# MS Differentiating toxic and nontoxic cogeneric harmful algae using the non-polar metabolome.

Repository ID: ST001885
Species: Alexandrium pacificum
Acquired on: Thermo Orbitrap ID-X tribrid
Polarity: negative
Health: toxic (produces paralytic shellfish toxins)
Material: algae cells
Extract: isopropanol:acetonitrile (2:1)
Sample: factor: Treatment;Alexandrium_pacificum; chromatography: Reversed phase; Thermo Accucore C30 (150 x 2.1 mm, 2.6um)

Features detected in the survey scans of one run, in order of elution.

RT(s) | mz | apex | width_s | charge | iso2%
504 | 588.897 | 1.2e5 | 7 | - | -
504 | 449.023 | 9.9e4 | 21 | - | -
506 | 401.005 | 9.4e4 | 34 | - | -
507 | 1374.102 | 9.2e4 | 4 | - | -
508 | 376.985 | 1.1e5 | 61 | - | -
508 | 368.999 | 9.1e4 | 4 | - | -
511 | 1011.749 | 1.1e5 | 5 | 1 | -
514 | 351.008 | 8.9e4 | 6 | - | -
516 | 259.002 | 1.5e5 | 122 | - | -
516 | 442.894 | 1.1e5 | 7 | - | -
516 | 387.151 | 8.6e4 | 12 | - | -
516 | 588.897 | 1.3e5 | 6 | - | -
517 | 387.026 | 1.2e5 | 141 | - | -
520 | 257.052 | 9.7e4 | 8 | - | -
521 | 368.999 | 9.5e4 | 28 | - | -
523 | 351.008 | 9.2e4 | 21 | - | -
523 | 1034.527 | 1.2e5 | 4 | 1 | -
524 | 226.995 | 1.1e5 | 41 | - | -
524 | 515.016 | 1.0e5 | 115 | - | -
524 | 497.025 | 9.8e4 | 48 | - | -
524 | 326.988 | 9.5e4 | 79 | - | -
525 | 588.897 | 1.8e5 | 9 | - | -
525 | 218.989 | 1.4e5 | 55 | - | -
526 | 442.894 | 1.2e5 | 9 | - | -
526 | 452.923 | 5.2e5 | 11 | - | -
526 | 520.911 | 2.8e5 | 10 | - | -
526 | 374.906 | 1.1e5 | 10 | - | -
528 | 401.005 | 1.0e5 | 65 | - | -
529 | 510.882 | 1.1e5 | 8 | - | -
530 | 306.919 | 1.1e5 | 12 | - | -
533 | 1337.869 | 2.6e5 | 6 | 1 | 55
534 | 1666.961 | 8.9e4 | 98 | - | -
535 | 523.002 | 1.0e5 | 26 | - | -
536 | 569.022 | 1.2e5 | 205 | - | -
537 | 316.948 | 4.9e5 | 62 | - | -
537 | 384.935 | 4.6e5 | 49 | - | -
537 | 985.808 | 9.0e4 | 4 | 1 | -
539 | 158.975 | 2.1e5 | 30 | - | -
540 | 551.034 | 9.5e4 | 86 | - | -
542 | 442.894 | 1.5e5 | 21 | - | -
